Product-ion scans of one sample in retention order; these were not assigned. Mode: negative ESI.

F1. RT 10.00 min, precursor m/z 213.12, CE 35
100.22/125  108.40/159  124.23/102  128.52/102  132.15/91  144.45/80  152.39/250  152.84/193  156.43/102  164.92/57
168.38/341  172.20/136  192.37/1000  194.05/352  197.33/602

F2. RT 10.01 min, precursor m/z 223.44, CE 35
107.45/62  116.40/104  120.04/615  134.28/115  134.73/83  138.45/198  154.30/42  155.44/250  162.76/156  178.32/219
179.83/62  182.19/302  182.54/52  183.13/62  184.13/167  186.41/62  202.52/240  203.52/83  205.44/83  223.31/1000

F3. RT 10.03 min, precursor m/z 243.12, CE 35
128.41/339  130.39/696  150.28/62  152.38/45  154.33/169  156.14/36  158.32/89  166.32/71  180.62/54  182.33/509
184.34/45  194.34/473  200.52/80  202.19/303  222.29/1000  224.33/54

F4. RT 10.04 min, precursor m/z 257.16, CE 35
122.31/46  130.28/43  136.33/66  142.20/54  144.44/49  152.57/52  154.30/1000  166.40/43  168.14/23  172.42/49
173.13/72  182.64/83  188.21/34  192.26/66  196.30/959  197.28/46  208.26/69  210.49/86  216.47/66  236.29/304
238.27/209

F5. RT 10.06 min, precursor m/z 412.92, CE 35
172.12/23  196.20/25  206.54/76  220.43/114  228.30/97  240.27/51  260.16/32  264.18/47  266.16/44  268.43/247
274.40/106  288.33/235  294.06/19  302.32/85  304.47/127  306.46/408  308.52/362  310.42/95  312.45/300  313.68/44
324.60/104  326.35/47  328.46/389  332.52/317  344.47/116  345.89/40  348.65/233  352.45/814  357.36/25  364.42/82
367.06/59  372.44/603  376.41/32  384.43/42  392.44/1000  394.29/133

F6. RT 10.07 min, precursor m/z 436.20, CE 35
130.32/457  172.54/163  218.40/392  231.44/174  237.58/272  260.04/131  267.63/163  271.18/120  291.25/228  296.04/98
309.34/196  310.34/109  311.43/457  312.48/152  313.55/642  316.35/87  317.44/152  321.66/261  327.46/326  328.68/87
330.33/76  331.36/239  333.34/218  335.34/729  347.37/163  351.36/87  352.42/109  355.45/413  356.40/131  357.42/196
367.51/304  372.22/98  375.48/1000  395.45/750  415.50/925  436.58/174

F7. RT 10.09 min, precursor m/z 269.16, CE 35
130.06/71  132.24/68  136.44/74  144.31/68  154.26/108  160.33/147  164.28/295  169.20/25  172.30/71  184.35/76
186.44/48  202.01/62  204.23/99  207.00/23  208.35/122  210.02/42  220.35/136  222.37/93  224.34/204  228.34/575
240.73/54  248.39/1000  251.10/17

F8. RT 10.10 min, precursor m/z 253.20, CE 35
108.26/87  142.38/79  142.93/79  148.24/276  166.52/464  168.25/409  170.73/87  172.36/118  186.92/323  188.50/189
188.94/31  190.48/142  192.22/386  204.14/134  204.58/567  206.66/173  208.46/307  212.32/362  224.63/150  232.33/1000
233.88/31  234.28/63  253.21/150

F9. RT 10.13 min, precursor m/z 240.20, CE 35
130.34/267  135.35/383  148.10/150  149.95/750  151.47/284  155.39/450  169.31/417  175.27/350  179.28/300  180.09/567
181.44/450  189.99/317  191.22/50  194.92/233  195.41/533  196.33/284  197.36/600  199.31/633  211.37/500  212.08/83
219.10/1000  220.87/450  223.21/133  224.54/317  240.47/983

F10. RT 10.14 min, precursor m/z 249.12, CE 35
116.37/161  130.43/172  132.84/276  144.27/276  154.21/104  160.17/207  164.34/414  176.39/287  180.36/598  182.28/184
184.06/149  185.71/115  204.46/207  208.31/368  220.41/380  228.23/1000  229.13/264  249.40/161

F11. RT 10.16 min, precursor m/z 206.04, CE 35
116.29/282  117.41/739  121.27/413  128.06/109  145.32/370  147.34/326  161.38/956  163.68/261  165.29/1000  167.10/43
175.32/391  177.32/239  177.90/109  178.38/261  185.42/956

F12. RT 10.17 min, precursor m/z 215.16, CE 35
136.17/156  154.36/200  155.39/388  156.29/1000  157.63/75  158.34/69  194.61/238  215.54/338

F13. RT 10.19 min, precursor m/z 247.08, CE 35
116.17/73  118.40/117  126.16/102  130.29/44  132.32/102  140.28/58  142.50/117  152.45/73  154.92/110  162.22/175
162.96/29  166.22/58  178.36/146  187.71/58  198.48/307  200.56/1000  202.90/292  206.16/453  207.51/110  226.32/664

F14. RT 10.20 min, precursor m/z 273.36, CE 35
120.48/340  164.53/268  166.42/175  168.30/536  170.37/515  171.17/124  172.77/423  182.30/278  188.24/495  188.90/31
192.61/289  204.35/320  207.63/165  208.25/495  209.18/103  210.84/557  212.35/546  213.01/186  224.33/330  228.21/216
232.41/989  244.39/258  252.42/1000  253.10/93  273.31/330

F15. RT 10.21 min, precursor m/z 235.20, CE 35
102.36/500  126.10/238  130.31/1000  148.24/119  150.15/238  158.37/381  166.22/286  170.32/452  172.54/143  174.36/191
178.14/95  186.24/71  186.64/119  190.22/191  194.41/905  214.29/786  215.05/143  216.10/452

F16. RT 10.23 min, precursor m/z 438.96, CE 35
118.36/84  220.34/102  228.19/90  265.24/102  266.53/132  274.48/156  294.67/114  300.48/269  302.46/108  308.48/114
310.54/132  312.28/84  314.45/192  314.99/96  316.20/72  316.50/150  318.40/186  329.02/72  330.50/162  332.61/299
334.32/257  338.41/748  340.74/96  350.42/269  352.31/276  354.57/269  358.44/874  368.33/72  370.53/389  372.12/72
374.34/251  378.44/892  394.42/156  398.42/1000  418.40/892  420.46/102

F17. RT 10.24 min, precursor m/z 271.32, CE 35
115.98/14  146.96/34  158.41/170  162.51/184  164.94/20  166.43/449  182.40/483  186.27/1000  189.19/41  190.45/211
194.21/41  198.06/14  198.84/143  204.30/231  206.37/231  207.28/279  210.51/592  222.28/143  223.26/48  224.23/34
224.67/143  226.32/395  230.35/659  247.21/61  250.40/633  271.55/558

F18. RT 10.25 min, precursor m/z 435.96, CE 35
138.41/69  139.36/62  158.04/15  243.07/12  244.08/23  262.30/12  267.15/12  281.35/13  283.15/19  305.59/17
306.02/15  311.60/194  312.73/338  313.74/1000  315.25/69  325.34/29  327.45/12  329.43/23  331.52/23  334.50/38
335.44/88  336.84/40  337.39/23  347.38/46  349.08/17  350.50/27  351.57/46  353.33/12  355.43/81  369.39/25
375.47/102  387.77/15  391.18/17  395.57/90  415.63/31  417.44/67

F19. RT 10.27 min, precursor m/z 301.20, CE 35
116.08/106  132.15/95  154.49/80  156.32/291  170.26/191  172.14/30  176.35/488  182.14/25  192.56/70  194.49/191
196.41/392  197.19/70  198.38/548  200.15/126  204.12/40  212.26/30  214.12/101  216.37/352  220.27/131  220.90/20
230.18/30  232.22/332  232.82/151  234.36/136  236.35/196  240.39/648  254.37/186  254.98/55  255.81/15  256.74/80
259.25/30  260.40/668  264.24/45  280.39/1000  282.30/101  301.06/678

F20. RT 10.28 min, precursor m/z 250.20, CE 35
101.40/30  116.28/34  133.30/19  141.42/61  145.27/159  146.28/61  155.48/19  155.80/34  158.07/30  161.01/76
187.50/23  189.36/30  204.51/57  205.38/155  206.55/57  209.22/23  213.51/1000  214.25/68  228.95/83

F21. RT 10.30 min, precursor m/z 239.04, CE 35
110.17/116  134.19/124  141.06/17  150.34/74  153.39/124  154.37/661  170.28/132  174.29/198  175.38/66  176.37/207
178.31/355  179.13/149  190.31/322  194.51/785  198.34/908  210.39/58  218.29/1000  239.28/198

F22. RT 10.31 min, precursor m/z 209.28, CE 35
104.32/110  120.34/271  124.36/314  140.30/297  142.42/322  144.33/1000  146.04/153  148.32/322  154.39/110  160.65/153
162.48/263  164.46/280  168.00/102  168.58/288  172.45/381  180.35/543  181.38/119  188.19/856  189.24/76

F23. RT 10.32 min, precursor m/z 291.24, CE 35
138.66/67  140.62/36  166.49/176  180.54/97  186.33/1000  187.07/121  204.09/109  205.20/48  206.19/164  206.67/109
207.30/24  208.38/145  222.44/54  226.35/42  227.04/36  230.18/188  242.22/24  250.36/133  261.87/18  262.86/42
270.40/466

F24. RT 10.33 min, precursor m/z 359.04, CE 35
170.22/45  180.24/80  186.40/91  188.13/30  190.23/34  207.84/15  212.67/57  226.56/170  230.34/98  232.43/231
234.27/42  250.24/80  252.24/30  254.41/496  256.20/45  258.31/57  268.50/53  270.61/53  272.40/64  274.48/242
278.25/87  290.41/106  294.36/45  298.24/716  310.26/15  312.36/38  312.72/15  316.40/250  318.42/746  319.57/49
330.38/72  338.35/1000  339.58/129  340.40/140

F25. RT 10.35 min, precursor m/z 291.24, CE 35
141.90/20  166.29/479  167.12/41  176.32/179  178.08/31  180.23/515  182.20/179  186.31/1000  187.34/112  188.60/87
202.66/342  204.00/133  206.38/984  208.31/143  222.39/245  226.34/214  230.25/245  234.12/61  240.31/138  242.51/224
246.25/265  250.47/510  262.48/148  270.37/413  271.08/51

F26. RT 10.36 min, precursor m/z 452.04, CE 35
184.20/127  259.29/119  265.51/127  283.20/111  287.42/135  297.72/214  303.36/286  305.37/119  307.36/698  308.21/190
309.64/95  311.34/349  313.61/95  315.52/167  316.97/183  323.64/167  325.17/214  327.46/810  331.54/349  334.32/95
341.47/95  345.60/119  347.54/413  351.54/556  365.39/302  367.33/349  371.38/270  383.50/302  387.54/135  391.32/595
405.64/1000  407.37/230  411.37/357  431.41/841  433.46/238  452.36/127

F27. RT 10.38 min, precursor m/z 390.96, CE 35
154.70/11  155.37/15  171.48/1000  214.03/22  216.47/29  217.25/11  218.28/41  222.04/12  226.21/23  238.20/36
244.22/18  246.29/30  254.74/38  266.36/202  267.34/12  284.52/15  286.38/78  290.42/11  298.46/12  300.28/12
302.59/64  304.38/15  310.50/40  322.53/21  326.40/43  330.36/125  342.41/21  344.44/33  350.36/63  370.49/88

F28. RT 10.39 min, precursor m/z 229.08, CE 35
100.14/19  112.08/87  122.29/78  124.54/117  142.40/350  144.33/97  160.44/418  164.48/165  166.56/97  178.27/68
180.32/709  180.90/39  182.54/155  184.15/97  188.30/709  189.04/49  200.32/155  208.34/1000  209.04/29  210.28/68
229.23/39

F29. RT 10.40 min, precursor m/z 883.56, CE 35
280.37/27  297.14/25  302.58/513  304.03/16  416.61/750  434.73/45  438.70/18  578.76/312  596.70/132  600.85/36
883.33/1000

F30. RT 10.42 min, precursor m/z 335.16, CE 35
144.15/21  156.03/35  166.15/16  166.62/62  170.22/14  182.30/68  182.99/14  186.32/181  190.25/89  192.48/87
202.19/74  206.37/95  207.24/43  210.41/406  223.01/16  227.04/37  228.52/183  230.45/414  232.24/27  234.30/68
244.60/74  246.49/103  253.92/16  264.26/23  266.31/93  268.20/25  272.22/41  274.39/303  275.35/12  294.37/270
298.32/21  306.47/95  314.41/1000  315.28/78  316.01/29  316.46/82

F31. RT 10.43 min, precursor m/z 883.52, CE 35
240.12/19  280.32/61  302.68/381  303.60/22  304.18/22  314.57/82  416.61/617  434.52/6  434.82/56  438.67/63
578.90/305  596.79/132  600.81/15  883.33/1000

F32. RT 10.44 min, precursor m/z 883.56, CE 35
152.38/526  221.98/34  240.39/86  258.12/103  280.62/1000  302.61/405  314.79/224  416.57/86  578.82/362  596.94/86
883.23/26

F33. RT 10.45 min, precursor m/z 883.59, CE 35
152.13/15  240.36/31  280.53/28  302.70/519  303.60/74  314.36/64  416.71/1000  434.53/18  438.58/48  578.90/366
596.78/107  600.75/46  601.12/13  883.31/901

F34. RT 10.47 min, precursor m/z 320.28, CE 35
121.47/16  146.21/126  171.45/42  187.37/52  192.48/63  195.27/47  196.92/126  214.52/26  216.56/173  220.10/26
231.28/246  232.12/52  236.25/37  240.48/157  254.52/31  255.46/79  260.28/21  277.74/10  279.44/419  280.13/31
299.33/314  300.40/178  301.58/47  320.41/1000

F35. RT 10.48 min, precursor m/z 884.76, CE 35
222.41/118  240.42/75  280.57/86  281.67/97  297.35/156  300.48/65  302.65/957  303.60/726  304.92/167  314.67/323
416.69/1000  417.61/855  430.42/32  434.61/48  438.59/188  439.57/38  518.49/16  522.75/16  545.45/32  546.36/65
560.22/22  578.81/414  579.69/441  580.62/221  596.86/75  597.81/65  601.84/161  618.78/22  619.83/16  700.58/27

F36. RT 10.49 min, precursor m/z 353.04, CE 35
156.05/13  170.44/61  178.18/25  182.38/61  188.16/18  197.08/31  199.98/13  206.46/197  208.76/34  216.49/101
218.29/105  220.10/90  227.26/11  228.35/395  240.48/76  244.26/63  246.27/61  248.31/206  249.19/27  254.29/22
262.20/81  264.50/168  269.28/27  272.37/83  274.09/81  288.36/72  292.42/175  304.45/247  306.77/38  308.50/85
312.42/516  316.08/16  324.32/40  332.43/1000  334.49/161

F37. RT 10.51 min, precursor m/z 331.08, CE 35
136.18/15  144.48/126  154.35/66  158.21/57  160.11/24  178.03/18  180.54/108  186.46/81  194.23/30  198.36/57
204.00/144  206.07/18  207.04/24  208.31/66  210.49/135  214.23/21  216.15/141  226.39/120  234.12/63  240.60/72
242.40/75  246.46/162  248.18/81  250.31/87  252.00/36  262.19/87  266.27/126  270.49/195  282.29/93  284.32/78
290.40/408  302.30/57  303.33/18  310.45/1000  311.26/30  311.90/42

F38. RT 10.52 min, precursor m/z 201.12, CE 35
116.10/273  155.20/41  156.40/1000  157.34/405  158.49/248  172.21/190  180.31/438  181.21/58  182.64/149

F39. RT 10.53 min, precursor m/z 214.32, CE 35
155.38/1000  156.26/130  214.41/201

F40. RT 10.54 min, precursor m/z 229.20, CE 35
100.06/61  120.33/73  126.06/98  138.15/73  140.35/85  160.46/110  164.33/110  166.50/500  168.48/402  180.46/195
182.79/73  184.35/207  188.29/1000  200.49/110  208.35/561  210.36/73  210.91/24  229.20/232

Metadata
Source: Mus musculus
Acquired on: ABI Sciex 5500 QTrap
Preparation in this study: Lens homogenized in PBS, chloroform/methanol extraction with NaCl phase separation, dried organic phase reconstituted in chloroform/methanol; reversed-phase C18 LC, negative mode on ABI Sciex 5500 QTrap (EMS with IDA, precursor scans).
Run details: genotype: wild type; time: embryonic day 18.5; method: EMS with IDA, negative mode, C18; material: embryonic eye lens; chromatography: Reversed phase; Thermo Accucore C18 (100 x 4.6mm, 2um)
Title: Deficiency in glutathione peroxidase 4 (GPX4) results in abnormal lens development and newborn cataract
